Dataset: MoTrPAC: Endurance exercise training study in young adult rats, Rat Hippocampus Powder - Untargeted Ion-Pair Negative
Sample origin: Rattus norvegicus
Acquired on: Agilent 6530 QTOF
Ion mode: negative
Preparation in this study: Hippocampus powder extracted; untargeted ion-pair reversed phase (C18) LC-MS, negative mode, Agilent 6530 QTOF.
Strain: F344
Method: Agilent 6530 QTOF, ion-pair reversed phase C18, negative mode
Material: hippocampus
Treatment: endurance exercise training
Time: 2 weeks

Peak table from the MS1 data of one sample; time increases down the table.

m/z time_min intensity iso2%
610.114 10.60 9.7e2 -
850.111 10.61 1.2e3 -
622.992 10.63 3.8e3 -
792.947 10.63 2.3e3 -
707.969 10.63 2.2e3 -
685.985 10.63 1.9e3 -
686.035 10.63 1.6e3 -
410.144 10.63 1.2e3 -
876.062 10.65 1.7e3 -
877.924 10.65 1.2e3 -
864.126 10.65 1.0e3 -
1047.875 10.65 1.0e3 -
708.124 10.66 1.8e3 -
709.123 10.66 1.5e3 -
665.156 10.68 3.1e3 -
854.083 10.68 2.2e3 -
521.984 10.70 2.3e3 -
533.175 10.70 1.2e3 -
878.075 10.70 9.7e2 -
1035.173 10.71 3.9e3 26
891.112 10.71 2.5e3 -
1057.155 10.71 2.2e3 -
828.114 10.71 2.2e3 -
869.125 10.73 1.4e3 -
1142.134 10.73 1.3e3 -
910.115 10.73 1.0e3 -
497.065 10.73 1.0e3 -
976.086 10.75 1.1e3 -
482.962 10.76 1.0e3 -
621.037 10.78 3.1e3 -
427.023 10.80 1.4e3 -
1127.200 10.80 1.1e3 -
707.077 10.81 4.3e3 -
1028.147 10.81 3.4e3 -
302.052 10.81 3.1e3 -
1006.164 10.81 2.9e3 -
1050.127 10.81 2.6e3 -
729.060 10.81 2.4e3 -
638.031 10.81 2.3e3 -
342.045 10.81 2.0e3 -
191.019 10.81 1.3e3 -
1072.110 10.81 1.2e3 -
1094.091 10.81 1.1e3 -
751.041 10.81 1.0e3 -
1192.089 10.83 2.8e3 -
432.125 10.83 1.5e3 -
755.074 10.83 1.5e3 -
1170.104 10.83 1.1e3 -
896.329 10.83 9.8e2 -
914.985 10.85 1.7e3 -
419.987 10.85 1.4e3 -
865.020 10.85 1.0e3 -
558.900 10.85 9.7e2 -
893.003 10.86 3.2e3 12
621.921 10.86 1.2e3 -
521.008 10.86 1.1e3 -
776.110 10.86 1.0e3 -
587.979 10.86 9.9e2 -
1034.968 10.88 4.9e3 -
1012.984 10.88 3.7e3 -
1056.948 10.88 2.7e3 -
549.953 10.88 1.5e3 -
936.969 10.88 9.9e2 -
766.065 10.90 3.7e3 -
612.948 10.90 2.7e3 -
634.929 10.90 2.3e3 -
1078.932 10.90 1.8e3 -
788.048 10.90 1.1e3 -
719.908 10.91 1.2e3 -
727.158 10.93 1.0e3 -
768.181 10.95 3.0e3 17
733.148 10.95 1.8e3 -
790.161 10.95 1.0e3 -
812.143 10.96 9.8e2 -
674.028 10.98 2.2e3 -
966.000 11.01 1.9e3 -
1062.019 11.03 4.3e3 -
805.984 11.03 3.5e3 -
1051.945 11.03 2.9e3 -
996.012 11.03 2.7e3 -
1064.997 11.03 1.2e3 -
663.046 11.05 1.1e3 -
683.129 11.13 2.0e3 39
443.182 11.20 1.5e3 -
116.928 11.20 1.2e3 -
178.977 11.21 3.5e3 -
132.924 11.21 3.2e3 -
194.989 11.21 2.5e3 -
84.991 11.21 2.2e3 -
241.011 11.21 1.5e3 -
459.194 11.21 1.2e3 -
130.992 11.23 1.1e3 -
945.131 11.23 1.0e3 -
1146.069 11.25 4.0e3 27
1168.049 11.25 1.3e3 -
112.986 11.26 3.2e3 -
377.192 11.26 1.8e3 -
1153.086 11.26 1.2e3 67
226.995 11.28 2.3e3 -
535.085 11.28 1.8e3 -
